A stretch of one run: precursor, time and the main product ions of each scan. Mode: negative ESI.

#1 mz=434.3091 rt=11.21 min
mz,intensity
312.2926,100

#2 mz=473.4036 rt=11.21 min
mz,intensity
219.0879,100
387.2706,46
457.3603,31
458.3568,30

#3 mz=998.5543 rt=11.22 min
mz,intensity
998.5577,100
997.5545,93

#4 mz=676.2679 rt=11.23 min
mz,intensity
126.9056,100

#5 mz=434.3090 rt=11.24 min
mz,intensity
312.2924,100
139.0203,54

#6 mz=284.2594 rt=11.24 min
mz,intensity
221.0671,100

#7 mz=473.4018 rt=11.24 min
mz,intensity
219.0867,100
387.2739,94
457.3521,55
220.0863,45
126.9055,35

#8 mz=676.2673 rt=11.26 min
mz,intensity
126.9059,100

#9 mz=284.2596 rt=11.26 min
mz,intensity
221.0670,100

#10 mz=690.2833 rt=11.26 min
mz,intensity
284.2605,100
642.5783,28
285.2632,21
643.5723,6

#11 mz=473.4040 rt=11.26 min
mz,intensity
219.0887,100
457.3540,61
439.0575,39

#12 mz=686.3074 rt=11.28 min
mz,intensity
641.5723,100
312.2937,28
642.5734,28
642.5470,13

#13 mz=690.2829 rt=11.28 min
mz,intensity
284.2592,100
642.5742,22
285.2624,19
550.2352,7
643.5751,6
506.2527,6
541.8070,6

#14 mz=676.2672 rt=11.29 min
mz,intensity
284.2593,100

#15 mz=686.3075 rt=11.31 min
mz,intensity
641.5718,100
642.5804,28
312.2876,25
304.9989,21

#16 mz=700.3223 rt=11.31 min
mz,intensity
641.5718,100
312.2920,69
642.5745,36
496.2820,13
516.2856,9
476.2756,7
456.2675,6
313.2935,6
264.9893,5
560.2816,4

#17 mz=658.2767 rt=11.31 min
mz,intensity
611.3384,100

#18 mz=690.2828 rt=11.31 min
mz,intensity
284.2591,100
642.5776,8
285.2563,5
551.2380,5
643.5604,4

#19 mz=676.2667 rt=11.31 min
mz,intensity
284.2580,100

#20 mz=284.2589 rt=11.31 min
mz,intensity
221.0637,100

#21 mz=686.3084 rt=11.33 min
mz,intensity
641.5746,100
476.2760,52
312.2916,48
582.5032,42
313.2956,38
516.2815,31

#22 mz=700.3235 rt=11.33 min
mz,intensity
641.5704,100
312.2909,99
476.2748,30
642.5786,30
313.2943,19
516.2837,17
264.9920,8
305.0019,8
456.2706,8
540.2705,8
496.2777,7
436.2605,6
477.2796,6
242.9906,6

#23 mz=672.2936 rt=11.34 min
mz,intensity
611.3307,100
284.2582,96
612.3385,68
116.9276,51
488.2557,35

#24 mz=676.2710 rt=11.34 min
mz,intensity
126.9050,100
617.4887,56

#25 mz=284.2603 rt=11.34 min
mz,intensity
221.0696,100

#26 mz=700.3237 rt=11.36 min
mz,intensity
641.5731,100
312.2926,90
642.5783,28
516.2882,26
476.2775,26
313.2950,17
496.2841,13
284.9962,12
305.0062,11
517.2889,11
264.9898,10
313.2848,6
456.2676,6
456.2824,6

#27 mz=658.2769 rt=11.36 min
mz,intensity
444.1414,100
612.3290,90

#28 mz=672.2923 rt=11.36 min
mz,intensity
284.2589,100
116.9278,60
282.2816,35
611.3354,26
197.0832,20
593.3146,20
612.3296,20

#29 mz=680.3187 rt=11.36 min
mz,intensity
126.9051,100

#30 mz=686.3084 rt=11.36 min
mz,intensity
312.2928,100
641.5713,95
313.2951,37
305.0059,23
641.5944,23
379.3680,21

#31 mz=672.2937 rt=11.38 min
mz,intensity
284.2610,100
612.3297,32
430.2296,24
116.9262,22
535.3594,21

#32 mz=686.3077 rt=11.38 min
mz,intensity
641.5766,100
312.2921,56
496.2850,35
593.1455,26
313.2977,25
476.2775,17
642.5784,17

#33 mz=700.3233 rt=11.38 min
mz,intensity
312.2915,100
641.5738,72
642.5742,30
476.2796,26
516.2862,26
496.2819,20
305.0014,17
456.2638,14
313.2957,14
517.2911,14
426.2821,13
314.2958,12
540.2701,10
264.9880,8

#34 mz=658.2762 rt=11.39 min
mz,intensity
191.0191,100

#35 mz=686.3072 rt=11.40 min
mz,intensity
312.2922,100
641.5713,90
496.2798,19
477.2697,15

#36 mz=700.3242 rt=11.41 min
mz,intensity
312.2902,100
641.5734,54
642.5726,25
313.2920,19
496.2777,17
476.2773,12
516.2853,12
456.2693,11
517.2894,10
540.2678,7
264.9926,6
284.9982,6
306.0105,6
305.0041,5

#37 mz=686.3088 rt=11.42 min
mz,intensity
641.5712,100
312.2918,74
496.2850,34
342.6608,30
456.2597,26
516.2868,26

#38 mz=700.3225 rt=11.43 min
mz,intensity
312.2917,100
641.5713,69
313.2969,32
496.2822,27
476.2746,25
642.5750,22
456.2712,16
305.0075,13
516.2848,11
497.2866,10
517.2898,10
264.9908,9
477.2771,8
642.5478,8

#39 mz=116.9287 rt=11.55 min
mz,intensity
116.9281,100
100.9273,20

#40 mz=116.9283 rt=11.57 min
mz,intensity
116.9283,100
100.9272,22

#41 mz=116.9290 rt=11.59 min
mz,intensity
116.9288,100
100.9252,20

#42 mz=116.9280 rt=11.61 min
mz,intensity
116.9289,100
100.9265,51

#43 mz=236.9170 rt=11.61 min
mz,intensity
216.9126,100

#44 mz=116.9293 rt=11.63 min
mz,intensity
116.9288,100
100.9258,57

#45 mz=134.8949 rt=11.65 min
mz,intensity
134.8956,100

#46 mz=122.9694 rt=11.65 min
mz,intensity
122.9706,100

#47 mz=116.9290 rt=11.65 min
mz,intensity
116.9285,100
100.9259,50

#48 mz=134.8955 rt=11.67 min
mz,intensity
134.8951,100

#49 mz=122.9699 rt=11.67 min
mz,intensity
122.9704,100

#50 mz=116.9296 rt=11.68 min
mz,intensity
116.9289,100
100.9255,73

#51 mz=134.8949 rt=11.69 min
mz,intensity
134.8949,100
134.9510,23

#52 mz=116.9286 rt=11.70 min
mz,intensity
100.9268,100
116.9281,100

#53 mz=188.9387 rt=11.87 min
mz,intensity
126.9060,100

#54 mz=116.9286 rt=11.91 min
mz,intensity
116.9283,100
100.9264,33

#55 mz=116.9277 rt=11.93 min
mz,intensity
116.9288,100
100.9254,40

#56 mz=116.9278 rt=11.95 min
mz,intensity
116.9283,100
100.9262,29

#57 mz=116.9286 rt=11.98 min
mz,intensity
116.9287,100
100.9269,79

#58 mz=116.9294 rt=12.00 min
mz,intensity
116.9285,100
100.9278,53

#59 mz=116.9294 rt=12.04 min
mz,intensity
116.9289,100
100.9261,41

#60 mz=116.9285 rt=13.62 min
mz,intensity
116.9286,100
100.9267,84

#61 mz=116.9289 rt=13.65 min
mz,intensity
116.9295,100
100.9269,95

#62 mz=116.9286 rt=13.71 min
mz,intensity
116.9285,100
100.9257,22

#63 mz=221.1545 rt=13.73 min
mz,intensity
221.1556,100
220.1480,40

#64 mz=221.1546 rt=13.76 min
mz,intensity
220.1483,100

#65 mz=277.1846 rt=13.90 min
mz,intensity
277.1866,100

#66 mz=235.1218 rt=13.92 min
mz,intensity
177.0928,100
235.1203,91

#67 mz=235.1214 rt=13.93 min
mz,intensity
177.0926,100
235.1221,68
137.9254,49

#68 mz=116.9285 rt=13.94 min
mz,intensity
116.9287,100
100.9258,55

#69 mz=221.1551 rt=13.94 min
mz,intensity
221.1527,100
220.1458,42

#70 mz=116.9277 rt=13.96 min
mz,intensity
100.9259,100
116.9290,66

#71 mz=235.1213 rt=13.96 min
mz,intensity
177.0909,100
235.1195,82

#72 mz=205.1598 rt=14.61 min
mz,intensity
205.1597,100
166.3831,5

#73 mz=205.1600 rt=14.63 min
mz,intensity
205.1599,100
101.9814,4

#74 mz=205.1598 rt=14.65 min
mz,intensity
205.1599,100

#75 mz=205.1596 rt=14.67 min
mz,intensity
205.1602,100

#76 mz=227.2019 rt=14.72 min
mz,intensity
227.2031,100

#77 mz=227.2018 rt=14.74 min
mz,intensity
227.1987,100
182.6294,52

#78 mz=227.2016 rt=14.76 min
mz,intensity
188.9393,100
227.2034,75

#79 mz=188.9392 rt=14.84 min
mz,intensity
126.9059,100

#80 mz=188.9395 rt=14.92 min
mz,intensity
126.9049,100
188.9372,41

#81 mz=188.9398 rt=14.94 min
mz,intensity
126.9048,100
188.9394,37

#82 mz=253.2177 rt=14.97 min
mz,intensity
253.2188,100

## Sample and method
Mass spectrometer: Bruker timsTOF
Sample: run type: blank
Project: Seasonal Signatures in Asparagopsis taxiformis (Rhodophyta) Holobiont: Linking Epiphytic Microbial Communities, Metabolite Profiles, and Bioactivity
